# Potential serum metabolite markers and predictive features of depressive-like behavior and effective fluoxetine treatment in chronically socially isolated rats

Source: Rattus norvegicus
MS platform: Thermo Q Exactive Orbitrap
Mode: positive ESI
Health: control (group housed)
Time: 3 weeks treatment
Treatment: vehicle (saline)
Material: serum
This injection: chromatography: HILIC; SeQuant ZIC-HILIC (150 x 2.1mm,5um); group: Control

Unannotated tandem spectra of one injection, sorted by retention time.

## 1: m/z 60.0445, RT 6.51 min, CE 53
Peak m/z: 60.045 60.081
intensity: 100 11

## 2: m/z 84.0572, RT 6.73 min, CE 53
Peak m/z: 54.064 56.050
intensity: 13 100

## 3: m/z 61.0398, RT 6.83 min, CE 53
Peak m/z: 61.040
intensity: 100

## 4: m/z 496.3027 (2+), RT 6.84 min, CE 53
Peak m/z: 87.044 89.060 95.049 101.136 111.045 123.741 182.040 479.279 487.796 488.291 620.483 656.808 734.892 837.935
intensity: 49 100 30 17 23 17 20 59 35 36 19 20 22 21

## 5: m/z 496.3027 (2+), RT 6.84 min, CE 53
Peak m/z: 87.044 87.951 89.060 91.948 91.953 228.450 336.285 372.391 460.252 460.661 479.275 479.779 508.269 809.257
intensity: 37 32 71 38 57 28 30 31 35 34 46 100 32 35

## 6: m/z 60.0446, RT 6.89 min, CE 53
Peak m/z: 60.045 60.081
intensity: 100 7

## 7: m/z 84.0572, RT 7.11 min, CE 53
Peak m/z: 56.050 74.097
intensity: 100 17

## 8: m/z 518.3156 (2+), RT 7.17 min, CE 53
Peak m/z: 73.029 81.034 83.049 87.044 89.060 91.950 95.050 99.044 111.044 133.086 501.293 501.794 509.805 510.308
intensity: 18 18 22 35 100 14 12 13 23 20 56 23 62 30

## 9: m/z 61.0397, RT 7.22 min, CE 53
Peak m/z: 61.040
intensity: 100

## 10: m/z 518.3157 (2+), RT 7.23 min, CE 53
Peak m/z: 73.029 81.034 87.044 89.060 91.950 95.049 99.044 111.045 133.086 501.291 501.792 509.801 510.306 510.807
intensity: 24 25 50 100 16 24 27 24 15 41 67 33 68 31

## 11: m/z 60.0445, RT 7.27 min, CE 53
Peak m/z: 60.045 60.081
intensity: 100 7

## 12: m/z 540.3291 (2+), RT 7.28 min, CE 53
Peak m/z: 81.034 87.044 89.060 95.050 99.045 111.045 133.086 483.509 523.304 523.803 531.816 532.318 540.331 636.027
intensity: 15 30 100 23 12 19 12 13 31 32 73 20 27 13

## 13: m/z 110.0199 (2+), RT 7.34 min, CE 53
Peak m/z: 57.368 61.137 65.693 73.164 80.450 91.287 133.964 204.049
intensity: 72 75 79 98 98 92 84 100

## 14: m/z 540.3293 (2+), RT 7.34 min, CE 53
Peak m/z: 81.034 83.049 87.044 89.060 111.044 205.739 360.637 523.304 523.810 524.315 531.816 532.320 532.819 632.127
intensity: 16 12 30 100 25 11 11 32 48 15 30 58 16 12

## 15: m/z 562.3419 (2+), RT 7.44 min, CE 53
Peak m/z: 87.044 89.060 91.952 95.050 111.044 346.810 370.187 459.101 509.799 545.320 553.832 554.332 657.049 892.047
intensity: 41 100 22 17 18 16 16 15 16 24 83 26 16 15

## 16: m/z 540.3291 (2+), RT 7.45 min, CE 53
Peak m/z: 83.049 87.044 89.060 95.050 111.045 133.086 172.444 298.013 523.808 524.307 532.321 532.820 903.268 1041.342
intensity: 17 45 100 19 25 17 16 15 67 27 75 55 15 15

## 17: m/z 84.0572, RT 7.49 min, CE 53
Peak m/z: 56.050
intensity: 100

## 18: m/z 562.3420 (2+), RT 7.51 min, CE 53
Peak m/z: 87.044 89.060 91.948 91.953 111.044 253.324 540.335 545.318 545.815 553.833 554.332 815.668 880.238 935.767
intensity: 18 100 18 24 17 15 16 23 25 33 31 17 15 17

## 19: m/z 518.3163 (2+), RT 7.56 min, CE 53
Peak m/z: 73.029 83.049 87.045 89.060 91.950 95.049 99.044 111.044 133.087 157.285 501.292 501.796 509.808 510.307
intensity: 31 18 26 100 28 27 17 35 20 16 59 28 76 33

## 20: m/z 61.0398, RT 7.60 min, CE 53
Peak m/z: 61.040
intensity: 100

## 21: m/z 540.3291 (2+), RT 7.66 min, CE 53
Peak m/z: 81.033 83.049 87.044 89.060 95.049 99.044 111.045 133.086 523.306 523.806 531.819 532.319 540.330 769.801
intensity: 28 22 27 100 17 10 40 15 36 17 71 36 15 8

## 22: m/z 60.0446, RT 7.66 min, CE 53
Peak m/z: 60.045 60.081
intensity: 100 9

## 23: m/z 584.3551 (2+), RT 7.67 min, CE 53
Peak m/z: 87.044 89.060 91.949 111.044 147.758 283.112 305.546 343.296 352.126 567.328 567.837 575.845 576.347 584.353
intensity: 44 100 58 30 22 24 23 29 25 54 32 74 36 57

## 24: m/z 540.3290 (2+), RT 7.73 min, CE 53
Peak m/z: 81.034 83.049 87.044 89.060 111.044 125.763 133.087 219.446 314.788 316.834 465.585 523.308 531.817 532.319
intensity: 38 30 28 100 39 21 25 18 20 20 18 26 42 75

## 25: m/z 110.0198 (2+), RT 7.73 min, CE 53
Peak m/z: 52.194 56.880 57.075 64.701 72.290 78.048 97.096 140.703 163.912 209.216
intensity: 74 79 83 79 83 91 93 87 100 99

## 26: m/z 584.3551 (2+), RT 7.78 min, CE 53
Peak m/z: 83.050 87.044 89.060 91.948 91.953 95.050 111.044 133.086 567.332 567.826 575.844 576.347 576.846 584.353
intensity: 18 37 100 18 16 20 33 26 25 31 63 75 35 19

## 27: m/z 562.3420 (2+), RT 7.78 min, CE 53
Peak m/z: 87.044 89.060 91.951 95.049 111.044 133.086 137.059 545.820 546.318 554.332 554.837 555.334 958.524 1018.460
intensity: 50 100 17 20 27 15 14 48 23 59 68 30 16 16

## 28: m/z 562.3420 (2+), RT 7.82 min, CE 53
Peak m/z: 81.034 83.049 87.044 89.060 95.049 99.044 111.045 133.086 137.060 545.319 545.822 553.832 554.334 562.344
intensity: 16 9 33 78 16 10 27 12 5 49 29 100 45 29

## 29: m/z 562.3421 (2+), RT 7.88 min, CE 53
Peak m/z: 81.034 83.049 87.044 89.060 91.951 95.049 111.044 133.086 545.318 545.815 553.832 554.333 554.833 562.346
intensity: 23 19 45 100 16 18 39 20 30 35 59 70 24 16

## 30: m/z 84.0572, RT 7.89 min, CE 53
Peak m/z: 56.050 58.935
intensity: 100 12
